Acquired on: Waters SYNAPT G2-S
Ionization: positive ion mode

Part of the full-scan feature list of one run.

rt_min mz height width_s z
0.78 287.089 1.1e3 5 -
0.78 224.164 1.0e3 6 -
0.78 343.187 8.1e2 7 -
0.80 251.138 2.3e3 7 -
0.80 200.107 2.1e3 12 -
0.80 196.133 1.8e3 14 -
0.80 142.068 1.7e3 6 -
0.80 251.088 1.7e3 4 -
0.80 223.107 1.6e3 12 -
0.80 191.082 1.4e3 8 -
0.80 254.102 1.3e3 8 -
0.80 109.076 1.3e3 7 -
0.80 100.076 1.3e3 7 -
0.80 124.024 1.3e3 18 -
0.80 243.138 1.2e3 14 -
0.80 127.050 1.1e3 23 -
0.80 396.238 1.1e3 6 -
0.80 138.091 1.0e3 14 -
0.80 150.101 8.8e2 8 -
0.80 416.299 7.2e2 6 -
0.80 111.092 6.3e2 6 -
0.80 122.025 5.4e2 7 -
0.81 186.112 1.3e3 9 -
0.81 168.101 1.2e3 18 -
0.81 221.127 9.0e2 13 -
0.84 124.076 1.4e3 31 -
0.84 244.027 1.4e3 10 -
0.84 178.050 6.8e2 14 -
0.84 148.113 5.3e2 9 -
0.86 259.096 9.6e2 23 -
0.86 135.056 7.0e2 20 -
0.86 449.100 6.2e2 7 -
0.86 118.050 4.7e2 10 -
0.86 178.131 4.2e2 6 -
0.88 213.069 7.0e2 9 -
0.88 519.108 5.9e2 5 -
0.88 396.083 5.4e2 9 -
0.89 309.144 2.2e3 12 -
0.91 169.068 7.9e2 17 -
0.91 212.059 6.5e2 13 -
